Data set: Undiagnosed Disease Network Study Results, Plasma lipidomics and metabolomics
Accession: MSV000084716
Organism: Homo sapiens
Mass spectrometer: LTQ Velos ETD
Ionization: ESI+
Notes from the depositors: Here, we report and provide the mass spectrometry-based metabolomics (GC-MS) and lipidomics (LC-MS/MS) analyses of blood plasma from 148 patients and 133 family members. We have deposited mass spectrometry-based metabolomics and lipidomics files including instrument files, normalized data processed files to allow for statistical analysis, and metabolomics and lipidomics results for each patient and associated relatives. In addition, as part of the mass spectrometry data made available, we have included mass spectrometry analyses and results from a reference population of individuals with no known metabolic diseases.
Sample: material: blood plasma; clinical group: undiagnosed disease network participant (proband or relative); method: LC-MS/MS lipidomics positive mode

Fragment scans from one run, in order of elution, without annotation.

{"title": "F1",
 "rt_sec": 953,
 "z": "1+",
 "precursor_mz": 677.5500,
 "msms": {"125.000": 3,"184.074": 100,"185.077": 28,"186.078": 12}}

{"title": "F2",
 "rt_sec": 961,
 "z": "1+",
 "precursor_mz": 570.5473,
 "msms": {"123.050": 5,"135.081": 8,"149.007": 7,"163.091": 5,"225.066": 49,"254.178": 29,"271.231": 10,"272.205": 100,"283.201": 5,"328.248": 14,"371.122": 18,"496.342": 16,"552.405": 4,"553.285": 16}}

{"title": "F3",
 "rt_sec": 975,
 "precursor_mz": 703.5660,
 "msms": {"183.969": 100,"184.941": 28,"185.944": 9,"684.442": 7,"685.471": 11}}

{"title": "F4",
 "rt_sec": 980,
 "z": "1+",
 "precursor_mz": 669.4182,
 "msms": {"341.272": 5,"437.245": 4,"491.481": 5,"531.486": 7,"539.385": 8,"544.596": 18,"545.340": 13,"593.627": 6,"611.273": 100,"613.331": 13,"633.645": 5,"650.729": 9,"651.507": 27,"652.544": 7}}

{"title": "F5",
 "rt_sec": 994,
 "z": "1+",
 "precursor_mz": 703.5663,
 "msms": {"184.015": 100,"185.001": 30,"185.990": 14,"684.602": 2,"685.535": 17}}

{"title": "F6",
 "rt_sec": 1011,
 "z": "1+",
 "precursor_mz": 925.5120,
 "msms": {"280.974": 33,"298.984": 15,"341.306": 46,"343.195": 100,"361.274": 8,"399.221": 17,"459.219": 18,"477.229": 10,"479.187": 16,"567.204": 7,"639.283": 9,"659.252": 8,"781.470": 11,"925.513": 39}}

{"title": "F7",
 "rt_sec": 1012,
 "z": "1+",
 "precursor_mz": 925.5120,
 "msms": {"341.261": 29,"343.157": 100,"399.185": 22,"479.162": 46,"547.203": 12,"567.145": 35,"585.152": 41,"621.246": 30,"641.206": 21,"665.439": 12,"683.441": 26,"781.438": 25,"907.451": 19,"925.503": 17}}

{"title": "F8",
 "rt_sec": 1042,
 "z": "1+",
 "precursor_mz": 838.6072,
 "msms": {"502.347": 23,"524.353": 15,"584.395": 9,"653.562": 64,"764.427": 9,"778.533": 35,"779.536": 26,"780.609": 100,"791.647": 11,"802.609": 13,"806.674": 38,"818.454": 12,"820.513": 16,"821.418": 8}}

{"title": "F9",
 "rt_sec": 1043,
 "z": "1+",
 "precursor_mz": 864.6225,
 "msms": {"104.107": 9,"127.024": 8,"146.982": 70,"184.074": 54,"478.332": 12,"502.334": 10,"524.312": 30,"525.324": 10,"574.491": 30,"595.471": 15,"596.473": 100,"720.466": 67,"779.539": 45,"804.515": 13}}

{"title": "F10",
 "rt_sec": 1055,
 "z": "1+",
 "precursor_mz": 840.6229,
 "msms": {"183.980": 11,"502.327": 30,"559.259": 7,"655.504": 16,"657.452": 15,"780.168": 24,"781.359": 74,"782.549": 100,"785.402": 7,"804.423": 7,"808.527": 25,"810.281": 9,"822.642": 15,"823.447": 8}}

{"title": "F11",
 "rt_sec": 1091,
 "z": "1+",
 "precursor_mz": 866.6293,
 "msms": {"478.413": 4,"725.764": 3,"745.454": 2,"774.766": 3,"806.754": 4,"807.567": 21,"808.570": 100,"809.655": 4,"828.503": 68,"829.496": 10,"834.728": 8,"836.557": 3,"848.598": 12,"866.617": 6}}

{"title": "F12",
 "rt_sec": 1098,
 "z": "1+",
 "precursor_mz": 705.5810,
 "msms": {"184.027": 100,"185.033": 30,"186.046": 12,"686.526": 6,"687.536": 12}}

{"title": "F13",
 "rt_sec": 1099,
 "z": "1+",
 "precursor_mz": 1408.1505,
 "msms": {"685.438": 3,"686.524": 3,"703.507": 86,"704.480": 100,"705.441": 19,"717.475": 3,"718.496": 4,"886.494": 49,"887.522": 71,"888.522": 17}}

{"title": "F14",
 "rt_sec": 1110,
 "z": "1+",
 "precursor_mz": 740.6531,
 "msms": {"184.000": 100,"185.021": 28,"186.087": 8,"480.401": 3,"520.501": 5,"555.660": 4,"599.570": 2,"710.765": 50,"711.546": 9,"721.626": 4,"722.615": 16}}

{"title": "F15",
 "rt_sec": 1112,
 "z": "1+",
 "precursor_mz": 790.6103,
 "msms": {"183.996": 43,"524.297": 5,"526.275": 3,"649.507": 15,"661.361": 4,"662.187": 3,"730.518": 10,"731.645": 6,"732.523": 100,"746.336": 3,"759.788": 4,"760.723": 4,"761.604": 3,"772.836": 3}}

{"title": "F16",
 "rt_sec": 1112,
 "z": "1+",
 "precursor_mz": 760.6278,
 "msms": {"146.982": 11,"184.074": 34,"185.078": 7,"186.078": 3,"537.571": 3,"555.583": 2,"577.564": 100,"701.557": 40,"760.630": 2}}

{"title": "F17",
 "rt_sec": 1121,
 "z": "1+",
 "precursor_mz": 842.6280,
 "msms": {"146.982": 43,"184.074": 66,"282.041": 8,"313.273": 18,"478.327": 35,"526.329": 35,"565.231": 13,"599.505": 32,"621.487": 100,"622.505": 9,"624.296": 25,"745.481": 23,"761.447": 17,"820.517": 42}}

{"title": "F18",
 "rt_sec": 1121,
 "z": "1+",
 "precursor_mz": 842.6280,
 "msms": {"783.506": 15,"784.461": 92,"804.445": 100,"805.399": 30,"810.512": 2}}

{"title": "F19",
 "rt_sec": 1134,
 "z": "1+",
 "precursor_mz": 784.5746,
 "msms": {"184.037": 100,"185.015": 19,"186.008": 4,"723.466": 2,"724.561": 11,"725.484": 3}}

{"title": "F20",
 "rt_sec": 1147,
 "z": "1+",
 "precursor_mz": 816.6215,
 "msms": {"184.107": 10,"341.199": 2,"502.234": 4,"503.180": 3,"504.377": 4,"526.326": 2,"674.734": 9,"675.524": 17,"756.830": 3,"758.542": 100,"762.979": 2,"784.483": 4,"798.653": 3,"799.512": 5}}

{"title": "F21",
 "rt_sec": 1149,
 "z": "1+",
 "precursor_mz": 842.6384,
 "msms": {"146.982": 11,"184.074": 100,"281.001": 2,"359.913": 2,"399.065": 2,"454.485": 2,"502.330": 4,"551.494": 2,"637.522": 6,"659.502": 31,"666.351": 2,"759.489": 3,"771.615": 2,"783.496": 4}}

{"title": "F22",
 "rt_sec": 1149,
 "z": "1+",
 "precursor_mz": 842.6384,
 "msms": {"184.014": 7,"478.249": 2,"502.402": 4,"586.373": 3,"659.506": 12,"783.394": 84,"784.536": 100,"810.680": 5}}

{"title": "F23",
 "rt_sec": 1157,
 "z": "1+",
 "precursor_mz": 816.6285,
 "msms": {"184.006": 100,"502.423": 3,"504.325": 5,"506.393": 3,"526.291": 2,"550.315": 15,"674.085": 5,"675.166": 13,"757.529": 9,"758.568": 8,"775.610": 4,"784.394": 6,"798.684": 2,"799.677": 5}}

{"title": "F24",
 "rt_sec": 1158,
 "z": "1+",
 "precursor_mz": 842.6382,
 "msms": {"104.106": 5,"146.982": 32,"184.073": 100,"244.799": 4,"308.889": 4,"333.296": 4,"502.327": 7,"513.234": 6,"518.652": 5,"637.520": 12,"659.501": 95,"668.384": 4,"671.760": 4,"783.492": 7}}

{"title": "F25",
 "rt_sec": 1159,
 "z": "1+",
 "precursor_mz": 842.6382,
 "msms": {"184.003": 4,"385.219": 3,"502.249": 3,"526.257": 3,"659.500": 14,"775.549": 7,"776.553": 5,"782.532": 8,"783.397": 100,"784.541": 46,"810.480": 22,"812.270": 3,"824.199": 3,"830.587": 4}}

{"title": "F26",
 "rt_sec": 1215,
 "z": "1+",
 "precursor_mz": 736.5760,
 "msms": {"125.000": 3,"184.074": 100,"185.077": 25,"186.078": 10}}

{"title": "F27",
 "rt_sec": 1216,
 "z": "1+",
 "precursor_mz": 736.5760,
 "msms": {"184.041": 100,"185.027": 28,"186.001": 11}}

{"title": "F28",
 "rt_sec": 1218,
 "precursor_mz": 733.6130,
 "msms": {"125.000": 2,"184.074": 100,"185.077": 27,"186.078": 11}}

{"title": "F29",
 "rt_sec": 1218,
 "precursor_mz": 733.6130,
 "msms": {"184.012": 100,"185.037": 28,"186.019": 11,"715.576": 17}}

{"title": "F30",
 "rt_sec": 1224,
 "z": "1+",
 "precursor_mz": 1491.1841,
 "msms": {"713.622": 2,"731.557": 61,"745.656": 3,"760.535": 92,"774.545": 9,"942.999": 10,"943.618": 100}}

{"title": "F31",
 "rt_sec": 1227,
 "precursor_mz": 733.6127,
 "msms": {"125.000": 2,"184.074": 100,"185.077": 26,"186.078": 10}}

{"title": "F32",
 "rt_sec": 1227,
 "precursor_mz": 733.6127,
 "msms": {"183.972": 100,"184.982": 27,"185.953": 10,"715.469": 18}}

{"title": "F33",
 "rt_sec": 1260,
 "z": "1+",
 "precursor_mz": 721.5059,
 "msms": {"197.024": 13,"280.280": 35,"345.029": 12,"460.746": 14,"476.520": 14,"580.508": 17,"596.677": 31,"597.586": 14,"661.439": 23,"665.298": 12,"675.601": 32,"685.512": 27,"703.526": 100,"704.653": 55}}

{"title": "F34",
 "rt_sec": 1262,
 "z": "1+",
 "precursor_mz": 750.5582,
 "msms": {"95.085": 2,"146.982": 71,"184.074": 18,"359.255": 3,"387.291": 9,"439.208": 3,"495.267": 50,"551.330": 100,"603.535": 9,"604.539": 20,"607.392": 74,"625.516": 13,"626.522": 28,"663.454": 17}}

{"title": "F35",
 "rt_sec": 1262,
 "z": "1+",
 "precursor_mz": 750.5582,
 "msms": {"364.190": 4,"390.264": 3,"392.338": 3,"603.621": 2,"607.307": 11,"625.490": 49,"626.475": 38,"663.375": 100}}

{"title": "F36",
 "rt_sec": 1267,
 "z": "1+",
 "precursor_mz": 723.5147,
 "msms": {"351.237": 6,"577.563": 5,"582.734": 5,"598.601": 21,"599.496": 67,"603.566": 5,"608.349": 6,"625.557": 25,"635.607": 6,"663.412": 57,"664.439": 63,"665.423": 9,"705.448": 100,"706.540": 48}}

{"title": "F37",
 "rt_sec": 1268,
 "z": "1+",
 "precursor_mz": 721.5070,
 "msms": {"172.873": 3,"184.073": 100,"185.077": 30,"186.078": 13,"260.065": 3,"319.194": 14,"320.195": 5,"398.754": 3,"420.292": 4,"501.459": 4,"506.367": 10,"551.290": 4,"581.887": 3,"625.299": 4}}

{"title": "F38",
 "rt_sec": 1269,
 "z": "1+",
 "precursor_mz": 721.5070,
 "msms": {"184.007": 100,"185.117": 27,"186.068": 7,"480.417": 7,"482.535": 14,"506.376": 29,"507.458": 9,"596.574": 22,"597.462": 16,"639.420": 7,"661.499": 18,"663.659": 12,"703.802": 10,"704.708": 6}}

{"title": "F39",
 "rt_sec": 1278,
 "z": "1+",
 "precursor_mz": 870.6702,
 "msms": {"183.974": 9,"550.379": 2,"810.430": 7,"811.471": 14,"812.543": 100}}

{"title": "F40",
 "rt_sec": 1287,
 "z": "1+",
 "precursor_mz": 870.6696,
 "msms": {"97.077": 4,"172.937": 5,"184.074": 100,"225.744": 5,"298.044": 6,"313.833": 5,"314.242": 5,"348.835": 5,"462.724": 5,"514.456": 6,"515.309": 6,"712.444": 4,"720.258": 5}}

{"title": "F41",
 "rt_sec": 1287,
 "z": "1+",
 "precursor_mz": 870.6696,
 "msms": {"183.931": 3,"751.427": 2,"810.774": 4,"811.507": 12,"812.524": 100,"840.912": 2,"870.671": 13}}

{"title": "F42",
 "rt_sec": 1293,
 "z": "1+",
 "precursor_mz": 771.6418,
 "msms": {"183.976": 100,"629.492": 4,"630.471": 26,"711.430": 9,"712.431": 3,"753.489": 13}}

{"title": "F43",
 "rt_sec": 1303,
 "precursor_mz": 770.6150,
 "msms": {"183.995": 50,"502.284": 5,"629.539": 100,"710.497": 12,"711.468": 4}}

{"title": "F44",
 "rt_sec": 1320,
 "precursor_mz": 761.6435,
 "msms": {"184.059": 100,"185.047": 25,"186.027": 10,"742.689": 4,"743.606": 16}}

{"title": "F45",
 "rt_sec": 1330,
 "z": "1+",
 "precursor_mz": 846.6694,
 "msms": {"146.982": 7,"152.118": 4,"184.074": 100,"188.781": 5,"204.033": 4,"241.991": 4,"338.835": 4,"407.473": 5,"493.188": 5,"635.758": 4,"654.700": 4,"787.550": 10,"805.407": 4}}

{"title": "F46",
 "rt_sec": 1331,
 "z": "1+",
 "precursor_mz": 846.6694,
 "msms": {"183.996": 4,"524.309": 2,"781.718": 5,"787.478": 44,"788.586": 100,"808.455": 2,"816.288": 15,"817.054": 3,"828.820": 3,"833.648": 4,"834.628": 3,"837.255": 4,"846.679": 10}}

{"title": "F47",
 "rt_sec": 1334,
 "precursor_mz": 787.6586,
 "msms": {"184.030": 100,"185.026": 25,"186.121": 7,"768.611": 4,"769.630": 22}}

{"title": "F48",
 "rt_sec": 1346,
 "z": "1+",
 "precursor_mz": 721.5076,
 "msms": {"184.074": 100,"185.077": 11,"319.195": 14,"320.198": 7,"321.211": 6,"337.274": 6,"339.291": 6,"403.299": 23,"403.800": 7,"412.304": 53,"412.805": 16,"425.312": 11,"425.816": 3,"528.313": 7}}

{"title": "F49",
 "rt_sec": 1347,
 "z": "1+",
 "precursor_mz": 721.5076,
 "msms": {"183.965": 100,"319.163": 38,"337.185": 34,"339.254": 28,"412.392": 93,"425.316": 52,"657.439": 48,"658.491": 64,"661.493": 35,"663.573": 28,"691.915": 31,"692.554": 26,"703.604": 77,"704.618": 25}}

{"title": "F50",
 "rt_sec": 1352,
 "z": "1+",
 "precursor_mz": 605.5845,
 "msms": {"299.271": 79,"300.261": 5,"345.350": 4,"346.340": 75,"569.620": 7,"570.535": 100,"586.703": 4,"588.486": 99}}

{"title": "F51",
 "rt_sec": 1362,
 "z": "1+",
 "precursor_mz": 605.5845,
 "msms": {"151.079": 2,"264.170": 7,"265.244": 4,"299.182": 81,"300.269": 4,"345.223": 5,"346.279": 84,"545.320": 5,"569.562": 9,"570.521": 100,"573.720": 3,"586.640": 10,"587.579": 29,"588.467": 94}}

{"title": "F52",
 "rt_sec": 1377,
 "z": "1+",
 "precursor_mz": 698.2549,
 "msms": {"147.066": 24,"149.045": 38,"167.056": 3,"207.033": 34,"209.012": 4,"221.085": 100,"225.043": 46,"239.095": 20,"281.052": 46,"295.104": 27,"299.062": 20,"341.019": 3,"355.071": 9,"369.123": 11}}

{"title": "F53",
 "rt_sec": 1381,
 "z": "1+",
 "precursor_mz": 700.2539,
 "msms": {"147.066": 28,"149.045": 46,"207.033": 35,"221.085": 100,"222.085": 29,"223.081": 34,"225.043": 45,"227.040": 16,"239.095": 22,"281.051": 37,"283.048": 24,"295.103": 26,"297.101": 17,"299.062": 15}}

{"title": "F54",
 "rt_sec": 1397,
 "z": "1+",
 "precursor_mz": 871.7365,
 "msms": {"572.419": 6,"688.574": 38,"697.731": 6,"708.597": 7,"748.737": 8,"811.850": 25,"812.515": 71,"813.591": 100,"825.816": 12,"839.722": 8,"842.128": 18,"852.599": 12,"853.767": 90,"854.715": 17}}

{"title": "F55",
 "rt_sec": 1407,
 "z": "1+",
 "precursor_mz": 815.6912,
 "msms": {"184.047": 100,"185.038": 27,"186.044": 9,"797.612": 28}}

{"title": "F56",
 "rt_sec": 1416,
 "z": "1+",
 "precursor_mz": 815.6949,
 "msms": {"184.005": 100,"184.981": 11,"186.012": 3,"796.608": 2,"797.617": 17,"815.690": 2}}

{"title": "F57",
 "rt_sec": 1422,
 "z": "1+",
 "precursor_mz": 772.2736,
 "msms": {"147.066": 22,"149.045": 35,"167.056": 3,"184.074": 7,"207.033": 32,"209.012": 4,"221.085": 100,"225.043": 42,"239.095": 20,"281.052": 45,"295.104": 20,"299.062": 19,"355.071": 10,"369.123": 7}}

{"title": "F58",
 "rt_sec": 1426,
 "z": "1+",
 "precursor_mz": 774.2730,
 "msms": {"147.066": 25,"149.045": 40,"184.074": 100,"198.089": 32,"207.033": 27,"221.085": 96,"222.085": 26,"223.081": 26,"225.043": 40,"239.095": 20,"281.051": 35,"283.048": 16,"295.103": 17,"299.062": 15}}

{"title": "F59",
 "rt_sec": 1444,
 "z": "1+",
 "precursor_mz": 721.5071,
 "msms": {"183.992": 10,"591.272": 5,"597.519": 7,"633.460": 7,"647.516": 6,"659.632": 4,"660.751": 10,"661.435": 100,"662.493": 7,"663.599": 17,"685.604": 8,"702.663": 38,"703.589": 87,"704.557": 14}}

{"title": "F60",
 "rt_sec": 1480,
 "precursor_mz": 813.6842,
 "msms": {"183.931": 100,"474.332": 2,"753.542": 4,"754.615": 2,"794.667": 5,"795.589": 27,"796.617": 6}}

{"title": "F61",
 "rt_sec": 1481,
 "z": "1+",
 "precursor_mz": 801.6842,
 "msms": {"183.995": 100,"741.681": 3,"782.704": 4,"783.685": 31}}

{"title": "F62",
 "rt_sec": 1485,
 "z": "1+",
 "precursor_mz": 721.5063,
 "msms": {"580.448": 9,"593.475": 6,"594.393": 25,"597.511": 10,"633.566": 9,"643.419": 7,"661.667": 24,"662.585": 7,"663.681": 21,"675.755": 7,"685.584": 14,"702.681": 53,"703.709": 100,"704.566": 20}}

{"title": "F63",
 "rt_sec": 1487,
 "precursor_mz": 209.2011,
 "msms": {"107.094": 5,"109.079": 7,"121.055": 6,"126.056": 5,"134.903": 8,"139.082": 31,"148.885": 82,"153.178": 14,"163.138": 16,"165.057": 6,"166.980": 41,"177.059": 6,"182.085": 76,"190.946": 100}}

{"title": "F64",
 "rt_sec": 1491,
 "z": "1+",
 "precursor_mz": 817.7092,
 "msms": {"184.015": 100,"185.021": 16,"186.015": 5,"757.619": 3,"798.882": 4,"799.699": 23,"800.754": 4}}

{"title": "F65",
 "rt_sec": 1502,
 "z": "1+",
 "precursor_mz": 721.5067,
 "msms": {"454.285": 6,"591.275": 5,"594.370": 6,"595.310": 5,"597.551": 5,"633.508": 5,"660.640": 5,"661.444": 19,"663.463": 10,"675.554": 5,"685.213": 10,"702.692": 61,"703.602": 100,"704.674": 11}}

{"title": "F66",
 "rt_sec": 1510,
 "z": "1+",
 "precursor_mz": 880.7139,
 "msms": {"183.973": 100,"594.504": 3,"697.677": 4,"718.642": 3,"739.610": 4,"795.481": 2,"819.788": 3,"820.591": 29,"821.603": 25,"822.661": 7,"862.018": 11,"862.693": 13,"863.721": 6}}

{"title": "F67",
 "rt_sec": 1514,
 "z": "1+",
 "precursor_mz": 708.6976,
 "msms": {"411.319": 14,"623.225": 10,"632.638": 67,"647.691": 12,"648.531": 22,"649.645": 23,"650.551": 73,"662.459": 8,"663.376": 16,"672.749": 12,"673.658": 23,"689.789": 19,"690.610": 100,"691.552": 94}}

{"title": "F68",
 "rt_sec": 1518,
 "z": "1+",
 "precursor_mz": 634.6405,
 "msms": {"264.198": 25,"265.238": 35,"266.205": 17,"282.315": 2,"283.242": 4,"284.219": 3,"368.429": 3,"369.396": 3,"575.491": 3,"604.668": 13,"616.572": 100,"617.361": 26}}

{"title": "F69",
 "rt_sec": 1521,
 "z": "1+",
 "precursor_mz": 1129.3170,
 "msms": {"147.066": 36,"149.045": 56,"184.074": 80,"207.033": 33,"221.085": 100,"225.044": 44,"266.998": 31,"281.051": 94,"299.062": 27,"341.019": 91,"342.017": 31,"355.070": 79,"356.071": 32,"359.030": 44}}

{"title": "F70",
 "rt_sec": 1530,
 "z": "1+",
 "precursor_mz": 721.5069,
 "msms": {"183.987": 9,"397.262": 8,"597.483": 10,"647.515": 10,"660.895": 11,"661.541": 19,"662.555": 15,"663.522": 20,"675.655": 10,"685.717": 11,"689.449": 8,"702.623": 51,"703.561": 100,"704.375": 21}}

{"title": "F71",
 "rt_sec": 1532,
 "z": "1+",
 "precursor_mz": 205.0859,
 "msms": {"104.071": 15,"105.074": 9,"111.051": 6,"135.117": 9,"145.009": 14,"149.097": 7,"149.133": 12,"159.118": 11,"163.112": 14,"163.968": 9,"177.126": 8,"187.113": 8,"199.068": 7,"205.087": 100}}

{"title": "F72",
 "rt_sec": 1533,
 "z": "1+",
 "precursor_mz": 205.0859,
 "msms": {"104.122": 16,"105.130": 3,"113.104": 8,"123.087": 5,"130.986": 2,"135.149": 10,"144.999": 10,"148.953": 100,"161.174": 6,"163.067": 5,"164.022": 17,"177.174": 5,"187.129": 30,"188.134": 6}}

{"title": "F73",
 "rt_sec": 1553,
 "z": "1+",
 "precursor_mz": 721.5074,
 "msms": {"183.965": 5,"397.168": 5,"591.376": 7,"595.177": 40,"633.466": 6,"660.831": 10,"661.590": 23,"662.504": 6,"663.469": 10,"675.284": 8,"685.581": 10,"702.762": 50,"703.599": 100,"704.467": 17}}

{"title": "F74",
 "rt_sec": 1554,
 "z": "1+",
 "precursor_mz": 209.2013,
 "msms": {"110.139": 8,"121.098": 5,"125.094": 4,"139.073": 25,"148.967": 82,"151.042": 4,"153.198": 11,"163.162": 5,"167.064": 35,"167.835": 5,"182.133": 49,"189.911": 3,"191.095": 100,"192.201": 3}}

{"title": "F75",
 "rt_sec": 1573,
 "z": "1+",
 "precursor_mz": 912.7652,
 "msms": {"599.533": 3,"601.472": 100,"603.435": 13,"613.428": 5,"615.393": 3,"877.625": 5,"893.924": 3,"895.040": 9,"895.673": 51}}

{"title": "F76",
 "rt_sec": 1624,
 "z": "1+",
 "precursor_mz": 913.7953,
 "msms": {"351.181": 4,"591.616": 4,"616.553": 7,"632.420": 7,"825.748": 5,"850.650": 8,"853.084": 6,"855.978": 4,"866.768": 6,"877.597": 7,"895.083": 25,"895.873": 59,"896.767": 28,"913.792": 100}}

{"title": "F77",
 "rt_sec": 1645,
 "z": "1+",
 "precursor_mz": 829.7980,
 "msms": {"95.085": 6,"97.949": 5,"109.101": 8,"155.002": 5,"184.931": 5,"188.993": 5,"225.222": 12,"230.017": 5,"260.096": 5,"499.163": 5,"523.473": 46,"570.548": 100,"626.366": 5,"650.246": 5}}

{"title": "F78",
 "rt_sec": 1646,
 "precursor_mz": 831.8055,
 "msms": {"95.085": 4,"109.101": 3,"225.222": 5,"226.225": 5,"272.297": 4,"273.300": 4,"523.473": 12,"524.476": 39,"525.479": 37,"570.548": 20,"571.551": 77,"572.554": 100}}

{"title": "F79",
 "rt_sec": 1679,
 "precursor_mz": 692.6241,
 "msms": {"369.280": 70,"370.269": 100,"371.288": 77,"578.605": 6,"605.427": 7,"614.551": 6,"618.495": 10,"631.566": 11,"632.538": 14,"634.588": 11,"656.597": 7,"673.896": 13,"674.588": 97,"675.493": 77}}

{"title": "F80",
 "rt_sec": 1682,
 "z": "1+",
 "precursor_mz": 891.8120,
 "msms": {"591.427": 51,"592.436": 100,"603.475": 27,"604.456": 55,"618.540": 2,"873.934": 4,"874.715": 15}}

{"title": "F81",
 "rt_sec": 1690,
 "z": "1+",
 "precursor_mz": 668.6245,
 "msms": {"369.293": 32,"370.263": 100,"371.267": 53,"650.613": 6,"651.560": 8}}

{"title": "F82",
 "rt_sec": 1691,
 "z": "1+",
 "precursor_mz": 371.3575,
 "msms": {"147.031": 32,"161.045": 44,"162.038": 36,"204.094": 33,"216.110": 44,"230.142": 36,"234.135": 32,"243.130": 45,"244.130": 100,"258.170": 58,"259.170": 39,"260.162": 69,"274.178": 51,"288.204": 61}}

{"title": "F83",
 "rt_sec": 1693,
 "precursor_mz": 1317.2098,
 "msms": {"504.194": 11,"1154.505": 12,"1184.973": 10,"1242.369": 12,"1259.148": 18,"1260.566": 10,"1267.134": 11,"1268.138": 12,"1272.115": 12,"1280.035": 17,"1281.284": 17,"1298.847": 100,"1299.927": 64,"1315.452": 23}}

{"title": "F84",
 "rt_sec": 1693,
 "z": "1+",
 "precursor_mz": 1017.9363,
 "msms": {"243.174": 3,"287.166": 3,"369.275": 100,"493.400": 8,"565.425": 6,"647.492": 25,"649.534": 50,"661.535": 2,"729.600": 3,"737.656": 2}}

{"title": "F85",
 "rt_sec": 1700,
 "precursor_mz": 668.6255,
 "msms": {"244.153": 2,"267.149": 2,"311.309": 3,"369.347": 42,"370.282": 100,"371.269": 71,"541.205": 3,"610.514": 2,"630.128": 3,"650.345": 10,"651.511": 10}}

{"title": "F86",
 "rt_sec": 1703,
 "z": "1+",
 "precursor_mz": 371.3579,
 "msms": {"161.110": 37,"162.054": 43,"190.085": 39,"204.122": 37,"216.134": 41,"234.152": 44,"243.197": 39,"244.169": 100,"245.184": 46,"258.217": 48,"259.174": 48,"260.191": 54,"274.216": 39,"288.216": 53}}

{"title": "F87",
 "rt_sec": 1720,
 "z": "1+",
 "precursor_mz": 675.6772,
 "msms": {"305.156": 80,"306.167": 100,"307.162": 31,"369.309": 7,"563.305": 4,"615.474": 3,"617.414": 5,"619.282": 12,"639.645": 9,"643.504": 4,"647.706": 4,"656.693": 4,"657.539": 52,"658.621": 11}}

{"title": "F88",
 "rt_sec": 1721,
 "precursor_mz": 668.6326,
 "msms": {"283.338": 6,"311.351": 8,"369.308": 100,"370.320": 5,"594.423": 3,"609.377": 4,"610.576": 19,"632.364": 6,"633.363": 4,"650.544": 34,"651.536": 17,"652.574": 4,"659.701": 7,"668.641": 73}}

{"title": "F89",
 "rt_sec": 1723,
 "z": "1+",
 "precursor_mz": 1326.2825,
 "msms": {"1071.221": 26,"1268.043": 28,"1269.174": 29,"1272.207": 32,"1274.289": 26,"1280.018": 30,"1291.603": 33,"1293.578": 36,"1295.099": 28,"1296.778": 65,"1303.710": 34,"1304.944": 27,"1309.025": 56,"1310.036": 100}}

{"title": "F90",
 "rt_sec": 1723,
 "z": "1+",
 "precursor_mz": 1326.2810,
 "msms": {"725.955": 21,"997.191": 20,"1189.105": 16,"1246.358": 16,"1252.009": 18,"1266.005": 16,"1268.331": 23,"1271.925": 34,"1273.233": 22,"1281.457": 19,"1296.223": 35,"1307.341": 22,"1308.342": 100,"1309.238": 25}}

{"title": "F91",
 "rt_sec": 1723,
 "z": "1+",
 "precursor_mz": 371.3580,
 "msms": {"135.029": 37,"161.082": 38,"162.067": 37,"204.142": 37,"216.138": 48,"230.161": 33,"234.173": 34,"243.164": 46,"244.175": 100,"258.184": 62,"259.206": 40,"260.200": 71,"274.214": 48,"288.243": 57}}
